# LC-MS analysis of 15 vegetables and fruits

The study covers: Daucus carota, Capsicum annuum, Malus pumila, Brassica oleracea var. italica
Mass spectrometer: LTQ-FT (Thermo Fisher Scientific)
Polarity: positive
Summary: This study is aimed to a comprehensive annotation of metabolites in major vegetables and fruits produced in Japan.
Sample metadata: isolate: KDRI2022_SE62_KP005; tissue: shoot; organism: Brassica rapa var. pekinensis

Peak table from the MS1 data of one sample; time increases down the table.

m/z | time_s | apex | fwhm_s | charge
728.241 | 2666 | 1.9e4 | 24 | -
511.157 | 2666 | 1.7e4 | 15 | -
495.183 | 2666 | 1.4e4 | 18 | -
366.210 | 2666 | 8.6e3 | 18 | -
531.171 | 2669 | 5.1e4 | 16 | 1
443.087 | 2669 | 2.5e4 | 16 | -
843.094 | 2673 | 1.5e4 | 90 | -
842.722 | 2673 | 1.1e4 | 16 | -
842.927 | 2673 | 8.6e3 | 16 | -
867.304 | 2676 | 1.6e4 | 20 | -
697.222 | 2676 | 1.3e4 | 15 | -
582.219 | 2676 | 8.4e3 | 15 | -
749.167 | 2676 | 5.5e3 | 11 | -
501.269 | 2679 | 8.2e3 | 11 | -
883.284 | 2679 | 7.4e3 | 15 | -
667.208 | 2679 | 5.9e3 | 17 | -
468.207 | 2681 | 3.7e4 | 22 | 1
385.233 | 2681 | 1.2e4 | 12 | -
491.233 | 2681 | 7.2e3 | 26 | -
401.120 | 2681 | 5.9e3 | 15 | -
727.164 | 2681 | 5.4e3 | 15 | -
257.138 | 2681 | 5.2e3 | 15 | -
433.170 | 2684 | 2.1e4 | 22 | -
693.222 | 2684 | 2.0e4 | 24 | 1
964.824 | 2684 | 1.0e4 | 85 | -
611.234 | 2684 | 8.4e3 | 18 | -
934.323 | 2684 | 7.8e3 | 24 | -
281.175 | 2686 | 1.1e4 | 12 | -
331.116 | 2686 | 1.1e4 | 15 | -
934.311 | 2686 | 8.5e3 | 18 | -
334.222 | 2686 | 7.5e3 | 12 | -
306.191 | 2686 | 5.4e3 | 53 | -
465.102 | 2689 | 4.1e4 | 15 | -
908.353 | 2689 | 3.3e4 | 16 | 1
490.228 | 2689 | 3.1e4 | 18 | -
573.269 | 2689 | 2.7e4 | 13 | -
577.155 | 2689 | 1.4e4 | 22 | -
509.164 | 2689 | 1.2e4 | 22 | -
347.112 | 2689 | 9.9e3 | 18 | -
455.190 | 2689 | 5.5e3 | 18 | -
